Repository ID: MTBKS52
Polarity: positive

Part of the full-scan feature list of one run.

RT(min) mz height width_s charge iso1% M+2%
7.15 386.157 5.1e0 3 - - -
7.16 158.001 1.5e1 4 - - -
7.16 112.523 6.5e0 5 - - -
7.16 117.938 6.4e0 6 - - -
7.17 113.015 7.1e0 4 - - -
7.18 100.514 1.2e1 4 - - -
7.19 110.021 2.1e1 11 - - -
7.19 384.169 9.1e0 5 - - -
7.22 307.088 1.6e1 4 - - -
7.23 111.986 1.7e1 3 - - -
7.25 145.934 1.5e1 5 - - -
7.25 143.963 1.0e1 3 - - -
7.25 156.963 1.0e1 5 - - -
7.25 145.968 3.9e0 3 - - -
7.25 125.094 3.0e0 5 - - -
7.26 169.983 2.0e1 4 - - -
7.26 102.014 5.5e0 3 - - -
7.27 199.993 7.1e0 4 - - -
7.29 143.960 1.0e1 5 - - -
7.29 149.945 9.7e0 3 - - -
7.30 112.521 6.8e0 6 - - -
7.30 101.507 3.0e0 3 - - -
7.31 301.062 2.0e0 4 - - -
7.32 154.995 1.6e1 5 - - -
7.32 171.994 1.6e1 14 - - -
7.33 258.897 1.0e1 5 - - -
7.33 126.966 6.4e0 6 - - -
7.34 158.006 1.8e1 11 - - -
7.34 130.003 4.1e0 4 - - -
7.35 139.991 1.8e1 4 - - -
7.35 149.951 9.2e0 5 - - -
7.36 112.963 1.3e1 5 - - -
7.37 102.093 8.1e0 4 - - -
7.37 155.997 4.5e0 5 - - -
7.37 110.018 2.3e1 7 - - -
7.38 100.010 6.1e0 5 - - -
7.38 1553.378 2.0e0 3 - - -
7.39 159.969 1.6e1 15 - - -
7.39 130.014 8.1e0 3 - - -
7.39 282.229 3.5e0 4 - - -
7.39 195.924 3.0e0 3 - - -
7.41 113.017 6.1e0 5 - - -
7.41 199.986 5.3e0 4 - - -
7.41 129.949 2.7e0 3 - - -
7.42 115.968 1.8e1 10 - - -
7.42 143.963 9.5e0 9 - - -
7.43 176.979 4.1e0 5 - - -
7.44 111.988 1.9e1 4 - - -
7.44 102.012 7.4e0 5 - - -
7.48 147.117 2.7e1 4 - - -
7.48 323.087 3.9e1 8 - - -
7.48 156.965 1.2e1 6 - - -
7.48 148.976 2.0e0 5 - - -
7.49 1708.044 4.1e0 4 - - -
7.50 111.984 2.4e1 6 - - -
7.50 112.960 1.7e1 3 - - -
7.50 115.964 1.1e1 4 - - -
7.50 119.082 5.1e0 5 - - -
7.51 238.065 1.8e1 3 - - -
7.51 159.967 1.3e1 6 - - -
7.51 111.527 8.1e0 3 - - -
7.52 139.998 1.3e1 3 - - -
7.52 184.977 5.1e0 4 - - -
7.53 612.304 2.6e1 4 - - -
7.53 278.225 2.0e1 3 - - -
7.53 105.072 4.1e0 5 - - -
7.54 387.177 3.2e1 6 - - -
7.54 354.250 1.8e1 7 - - -
7.54 177.125 1.4e1 6 - - -
7.54 111.519 9.7e0 4 - - -
7.55 296.239 3.0e1 5 - - -
7.55 613.310 1.8e1 5 - - -
7.55 123.118 1.3e1 6 - - -
7.55 135.120 1.1e1 3 - - -
7.56 147.121 2.7e1 7 - - -
7.56 171.992 1.4e1 3 - - -
7.56 107.087 9.9e0 5 - - -
7.56 313.252 5.5e0 4 - - -
7.56 112.521 4.8e0 3 - - -
7.57 389.174 1.1e1 3 - - -
7.58 213.150 1.4e1 7 - - -
7.58 115.964 9.4e0 3 - - -
7.58 186.585 4.1e0 4 - - -
7.59 133.104 1.3e1 4 - - -
7.60 113.020 5.9e0 3 - - -
7.61 111.082 7.1e0 5 - - -
7.61 102.131 4.1e0 5 - - -
7.62 184.981 1.2e1 5 - - -
7.64 154.992 2.3e1 3 - - -
7.64 165.128 2.1e1 2 - - -
7.64 139.991 1.7e1 4 - - -
7.64 177.134 1.3e1 4 - - -
7.64 715.398 1.2e1 4 - - -
7.64 115.969 1.6e1 3 - - -
7.65 197.157 3.8e1 5 - - -
7.65 279.097 3.1e1 10 - - -
7.65 141.008 4.1e0 6 - - -
7.66 238.070 3.6e1 7 - - -
7.66 145.927 1.2e1 5 - - -
7.67 111.987 1.8e1 7 - - -
